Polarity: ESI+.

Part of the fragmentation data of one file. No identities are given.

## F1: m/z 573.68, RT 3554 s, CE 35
448.63	32
515.55	39
528.94	31
552.85	52
553.52	36
555.16	50
556.18	61
557.22	35
558.66	45
561.11	100
561.93	59
563.23	43
563.88	55
564.63	56

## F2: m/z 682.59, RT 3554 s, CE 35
568.58	25
597.60	24
607.09	27
615.92	25
624.17	49
639.58	36
663.81	75
664.73	52
665.45	28
666.71	48
669.44	92
670.83	76
671.78	38
673.10	100

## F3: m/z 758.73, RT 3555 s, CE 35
353.15	22
467.34	23
468.29	24
475.48	29
485.31	35
516.64	22
573.30	37
629.88	20
664.73	17
672.93	18
673.65	79
677.59	21
740.75	56
749.58	100

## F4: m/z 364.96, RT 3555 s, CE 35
276.78	31
319.89	38
320.83	97
321.92	40
338.06	28
338.83	40
346.21	29
347.10	50
355.03	36
355.75	75
358.88	31
359.62	30
361.54	31
364.66	100

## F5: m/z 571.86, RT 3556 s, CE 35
497.18	14
510.40	21
511.05	15
529.00	16
551.69	25
553.39	38
554.33	23
555.72	39
556.67	20
557.30	24
559.79	100
560.68	19
561.77	67
562.93	21

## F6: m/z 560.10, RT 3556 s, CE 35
414.36	20
428.21	20
485.01	21
492.25	16
499.95	18
515.50	40
541.41	16
542.29	31
543.45	27
544.35	35
548.18	100
549.49	26
550.53	51
551.38	16

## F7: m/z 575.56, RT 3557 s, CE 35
345.22	49
434.43	81
460.30	57
506.03	25
531.27	21
555.88	21
557.15	65
558.39	45
559.08	42
560.05	23
562.84	29
563.69	43
565.38	48
566.23	100

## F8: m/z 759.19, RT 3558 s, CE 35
354.17	9
467.26	15
468.39	14
475.38	17
485.25	22
516.62	12
573.66	25
630.05	13
664.76	11
673.72	64
677.45	11
740.94	32
741.68	10
749.68	100

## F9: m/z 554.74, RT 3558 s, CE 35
355.54	30
406.34	43
411.58	60
412.63	54
420.42	100
475.32	28
484.59	28
489.97	25
535.54	29
536.56	43
539.30	38
542.98	71
544.78	84
545.59	89

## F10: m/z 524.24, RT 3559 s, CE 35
446.68	25
447.46	54
448.39	60
450.55	35
456.29	40
463.69	25
465.55	38
479.59	30
506.27	35
508.43	35
511.81	29
512.72	100
514.79	26
515.65	31

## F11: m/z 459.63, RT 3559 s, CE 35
237.06	44
265.11	20
345.14	10
415.04	11
416.08	9
417.01	9
441.09	20
442.61	100
443.22	70
444.19	12
445.47	13
447.44	12
448.36	10
450.53	47

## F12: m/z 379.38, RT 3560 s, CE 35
290.04	11
290.99	10
291.76	72
305.95	10
307.88	100
309.76	10
325.43	15
335.15	24
335.85	47
351.54	9
353.05	12
353.70	9
361.04	15
364.75	9

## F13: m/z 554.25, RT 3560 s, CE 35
227.04	21
406.59	28
411.14	21
411.88	45
420.36	55
481.10	25
484.39	24
495.26	20
535.72	32
536.46	31
538.95	28
542.52	53
543.74	56
545.13	100

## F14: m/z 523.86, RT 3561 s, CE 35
329.62	31
447.14	88
447.97	54
455.70	52
456.50	34
463.48	36
479.89	66
505.19	58
506.08	64
507.75	43
512.01	100
513.27	47
514.36	40
515.19	35

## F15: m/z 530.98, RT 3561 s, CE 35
448.48	60
449.39	49
475.36	31
486.04	33
512.48	62
513.40	68
514.50	35
515.36	55
518.37	44
519.07	65
520.13	36
521.39	100
522.60	31
531.04	25

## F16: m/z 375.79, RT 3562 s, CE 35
246.78	61
264.52	56
317.87	27
319.07	27
330.80	67
331.88	100
332.85	27
351.85	47
357.14	73
358.17	70
365.58	28
366.89	53
372.82	26
376.05	34

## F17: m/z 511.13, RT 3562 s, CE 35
317.31	11
395.51	18
436.82	10
444.15	9
452.59	16
467.01	15
492.78	25
493.49	12
495.72	13
498.71	9
501.29	31
501.98	100
502.97	11
510.77	11

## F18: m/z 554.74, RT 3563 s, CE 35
227.08	19
355.24	7
356.06	8
402.60	8
406.48	45
411.53	54
412.46	9
420.45	100
475.51	23
484.33	25
485.09	13
510.57	7
542.35	23
542.97	18

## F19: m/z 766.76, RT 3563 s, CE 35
353.15	21
467.33	27
468.30	29
475.45	82
485.36	62
581.29	20
629.17	23
672.59	100
675.51	48
681.59	59
693.50	26
748.43	73
749.08	72
749.70	19

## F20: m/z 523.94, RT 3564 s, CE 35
329.67	37
446.92	72
447.52	77
456.13	43
459.52	17
463.59	24
480.03	36
505.29	32
506.22	43
507.46	21
511.25	26
512.19	100
513.59	42
514.51	21

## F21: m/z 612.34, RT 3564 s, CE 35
237.10	29
264.99	24
442.56	24
443.23	26
463.94	27
504.31	24
524.16	100
524.80	26
538.89	25
568.45	24
594.13	64
599.93	75
602.78	36
603.64	23

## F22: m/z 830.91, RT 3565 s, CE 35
481.48	21
499.41	35
578.49	35
596.36	74
597.47	19
613.53	67
614.61	20
676.56	22
693.57	22
757.76	44
766.70	23
812.86	72
813.69	23
821.73	100

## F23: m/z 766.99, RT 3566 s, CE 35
353.20	19
467.28	30
468.28	26
475.42	66
485.30	63
629.17	19
672.40	64
673.02	32
675.53	49
681.64	57
693.50	21
748.44	50
749.23	100
757.44	27

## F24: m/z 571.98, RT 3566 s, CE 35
499.47	8
503.40	7
504.52	9
510.61	33
511.64	13
551.12	58
552.43	22
553.51	11
554.31	18
555.67	33
556.28	43
557.21	20
560.12	100
561.93	82

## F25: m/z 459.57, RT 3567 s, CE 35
237.03	31
265.07	14
345.37	10
401.28	10
414.55	8
416.14	11
441.26	11
442.20	12
442.91	100
444.44	15
445.58	17
447.61	13
450.09	20
450.82	19

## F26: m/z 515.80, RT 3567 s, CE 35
443.44	6
456.25	7
470.77	7
471.60	7
494.97	7
497.55	22
498.43	12
499.44	8
500.48	16
501.54	12
503.47	9
504.55	7
506.30	100
507.03	51

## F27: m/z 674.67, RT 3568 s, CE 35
587.93	19
601.70	27
609.50	21
612.75	20
614.98	45
615.71	31
633.11	40
656.42	53
657.38	51
658.36	46
660.00	24
662.10	100
664.52	41
665.54	61

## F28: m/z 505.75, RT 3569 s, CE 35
171.01	18
362.90	17
418.27	48
419.10	14
431.66	17
442.77	41
445.89	14
487.19	26
488.12	43
491.41	17
493.57	100
495.42	17
496.39	27
497.01	19

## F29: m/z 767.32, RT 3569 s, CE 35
353.21	15
467.27	25
468.28	22
475.44	52
485.25	49
581.71	15
629.15	17
672.66	83
675.52	47
681.72	41
693.48	17
748.89	100
749.68	20
757.47	36

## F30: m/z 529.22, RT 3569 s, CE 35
446.83	65
455.16	22
468.69	27
469.54	44
484.37	24
484.97	91
485.90	24
502.66	25
510.21	41
511.32	49
513.25	30
517.29	100
519.25	82
520.14	35
